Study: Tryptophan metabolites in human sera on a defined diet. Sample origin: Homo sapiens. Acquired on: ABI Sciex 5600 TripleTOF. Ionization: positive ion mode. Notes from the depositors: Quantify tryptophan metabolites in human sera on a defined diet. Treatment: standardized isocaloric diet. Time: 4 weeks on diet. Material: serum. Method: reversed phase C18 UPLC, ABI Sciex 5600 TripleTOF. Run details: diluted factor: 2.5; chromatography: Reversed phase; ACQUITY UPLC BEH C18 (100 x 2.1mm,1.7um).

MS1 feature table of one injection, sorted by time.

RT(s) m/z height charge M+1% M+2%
1120 421.377 1.0e2 - - -
1120 351.346 9.8e1 - - -
1120 420.366 9.6e1 - - -
1120 220.202 9.3e1 - - -
1120 433.415 8.7e1 - - -
1120 401.814 8.6e1 - - -
1120 350.288 7.8e1 - - -
1120 489.421 7.4e1 - - -
1120 392.384 6.1e1 - - -
1120 355.148 4.8e1 - - -
1120 468.439 4.6e1 - - -
1122 370.353 1.1e2 - - -
1122 398.387 9.9e1 - - -
1122 378.870 8.5e1 - - -
1122 297.276 6.6e1 - - -
1122 157.099 5.4e1 - - -
1122 171.098 5.3e1 - - -
1122 67.045 4.1e1 - - -
1122 125.116 3.6e1 - - -
1125 475.403 6.1e1 - - -
1125 242.311 5.0e1 - - -
1125 310.345 3.7e1 - - -
1127 338.208 8.4e1 - - -
1127 275.192 7.4e1 - - -
1127 54.037 6.6e1 - - -
1127 309.240 4.9e1 - - -
1129 57.056 5.0e1 - - -
1129 115.102 4.1e1 - - -
1132 254.238 6.7e2 - - -
1132 256.254 4.9e2 1 24 -
1132 165.107 1.1e2 - - -
1132 251.226 8.0e1 - - -
1132 325.244 7.4e1 - - -
1132 403.319 7.2e1 - - -
1132 283.290 7.1e1 - - -
1132 496.397 6.6e1 - - -
1132 299.293 6.5e1 - - -
1132 164.159 5.8e1 - - -
1132 102.136 4.1e1 - - -
1134 475.434 1.9e2 - - -
1134 447.436 1.8e2 - - -
1134 469.419 1.3e2 - - -
1134 489.402 1.2e2 - - -
1134 436.389 1.1e2 - - -
1134 293.234 8.7e1 - - -
1136 397.801 1.5e2 - - -
1136 416.830 7.5e1 - - -
1136 213.133 6.3e1 - - -
1136 138.140 4.5e1 - - -
1136 375.331 4.3e1 - - -
1139 478.384 6.9e2 1 36 -
1139 410.808 4.2e2 2 58 -
1139 441.351 2.8e2 1 40 -
1139 410.304 2.7e2 - - -
1139 385.326 2.2e2 - - -
1139 262.281 2.0e2 - - -
1139 404.835 2.0e2 2 83 -
1139 367.344 1.7e2 - - -
1139 386.298 1.7e2 - - -
1139 303.252 1.5e2 - - -
1139 445.418 1.5e2 - - -
1139 422.811 1.5e2 - - -
1139 445.371 1.5e2 - - -
1139 339.199 1.4e2 - - -
1139 403.825 1.4e2 - - -
1139 297.313 1.2e2 - - -
1139 371.807 1.2e2 - - -
1139 417.834 1.2e2 - - -
1139 420.807 1.1e2 - - -
1139 205.104 1.1e2 - - -
1139 427.295 1.1e2 - - -
1139 386.806 1.1e2 - - -
1139 280.193 9.5e1 - - -
1139 385.352 9.5e1 - - -
1139 400.314 9.3e1 - - -
1139 446.420 8.4e1 - - -
1139 398.381 8.1e1 - - -
1139 428.342 7.7e1 - - -
1139 275.195 5.9e1 - - -
1139 371.144 5.6e1 - - -
1139 183.156 5.1e1 - - -
1141 385.799 2.1e2 - - -
1141 425.329 2.0e2 - - -
1141 236.188 1.6e2 - - -
1141 123.092 8.4e1 - - -
1141 351.822 6.5e1 - - -
1141 395.372 6.5e1 - - -
1141 151.125 5.9e1 - - -
1141 215.147 5.3e1 - - -
1141 317.257 4.5e1 - - -
1141 165.179 4.1e1 - - -
1143 341.344 1.7e2 - - -
1143 476.349 8.4e1 - - -
1145 368.357 7.9e2 - - -
1145 192.166 6.3e2 - - -
1145 370.298 6.2e2 2 43 -
1145 222.203 5.8e2 - - -
1145 424.330 5.2e2 2 56 -
1145 181.175 5.0e2 - - -
1145 95.092 4.6e2 - - -
1145 114.100 3.3e2 1 15 -
1145 214.202 2.7e2 - - -
1145 147.129 2.6e2 - - -
1145 149.145 2.6e2 - - -
1145 312.181 2.5e2 - - -
1145 334.345 2.4e2 - - -
1145 131.097 2.4e2 - - -
1145 170.169 2.4e2 - - -
1145 109.109 2.3e2 - - -
1145 242.200 2.3e2 - - -
1145 107.093 2.3e2 - - -
1145 81.075 2.2e2 - - -
1145 210.204 1.9e2 - - -
1145 128.118 1.7e2 - - -
1145 91.061 1.7e2 - - -
1145 212.662 1.5e2 2 42 -
1145 350.343 1.4e2 - - -
1145 123.127 1.3e2 - - -
1145 125.105 1.2e2 - - -
1145 93.076 1.2e2 - - -
1145 111.089 1.2e2 - - -
1145 426.332 1.2e2 - - -
1145 133.112 1.1e2 - - -
1145 402.813 1.0e2 - - -
1145 151.162 1.0e2 - - -
1145 207.157 1.0e2 - - -
1145 206.173 9.9e1 - - -
1145 105.078 9.8e1 - - -
1145 97.072 9.8e1 - - -
1145 180.192 9.8e1 - - -
1145 274.194 9.3e1 - - -
1145 126.101 9.2e1 - - -
1145 380.288 7.6e1 - - -
1145 454.416 7.6e1 - - -
1145 100.083 7.5e1 - - -
1145 161.147 7.3e1 - - -
1145 294.200 7.1e1 - - -
1145 463.388 6.7e1 - - -
1145 165.142 6.5e1 - - -
1145 167.125 5.9e1 - - -
1145 109.074 4.9e1 - - -
1145 169.137 4.6e1 - - -
1145 178.141 3.8e1 - - -
1148 409.801 4.2e2 - - -
1148 249.196 3.6e2 - - -
1148 220.190 3.0e2 - - -
1148 423.819 2.2e2 - - -
1148 224.187 1.9e2 - - -
1148 351.325 1.8e2 - - -
1148 227.186 1.6e2 - - -
1148 121.111 1.2e2 - - -
1148 386.368 1.2e2 - - -
1148 379.286 1.2e2 2 66 -
1148 97.108 8.6e1 - - -
1148 405.418 8.2e1 - - -
1148 401.808 5.7e1 - - -
1152 153.104 5.6e1 - - -
1155 261.157 1.3e2 - - -
1155 194.136 6.0e1 - - -
1155 300.175 5.8e1 - - -
1155 234.115 5.8e1 - - -
1157 171.163 4.1e1 - - -
1159 140.081 7.7e1 - - -
1159 220.202 4.5e1 - - -
1159 143.050 4.1e1 - - -
1162 335.164 3.5e2 - - -
1162 132.015 2.7e2 - - -
1162 173.095 2.4e2 - - -
1162 341.130 2.1e2 - - -
1162 161.027 1.7e2 - - -
1162 182.004 1.5e2 - - -
1162 355.151 1.3e2 - - -
1162 241.278 8.9e1 - - -
1162 237.174 8.8e1 - - -
1162 144.009 8.0e1 - - -
1162 193.139 6.6e1 - - -
1162 145.967 6.1e1 - - -
1162 140.001 5.3e1 - - -
1162 221.137 4.7e1 - - -
1162 95.056 3.7e1 - - -
1162 138.979 3.2e1 - - -
1162 91.513 2.4e1 - - -
1164 91.020 3.7e1 - - -
1164 81.058 2.8e1 - - -
1168 83.002 3.4e1 - - -
1168 157.099 3.3e1 - - -
1168 62.986 3.2e1 - - -
1171 100.083 2.1e2 - - -
1171 112.085 1.1e2 - - -
1173 133.039 2.3e1 - - -
1173 72.992 2.1e1 - - -
1175 335.163 7.1e2 - - -
1175 102.020 7.1e2 - - -
1175 104.017 5.2e2 - - -
1175 158.017 4.9e2 - - -
1175 122.974 4.6e2 - - -
1175 117.968 2.7e2 - - -
1175 131.941 2.4e2 - - -
1175 153.140 2.0e2 - - -
1175 133.940 1.9e2 - - -
1175 191.953 1.7e2 - - -
1175 122.030 1.6e2 - - -
1175 81.942 1.5e2 - - -
1175 145.047 1.5e2 - - -
1175 113.066 1.3e2 - - -
1175 123.091 9.1e1 - - -
1178 95.960 3.3e1 - - -
1182 70.946 2.4e1 - - -
1185 127.467 5.7e1 - - -
1185 88.987 3.6e1 - - -
1189 108.970 1.4e2 - - -
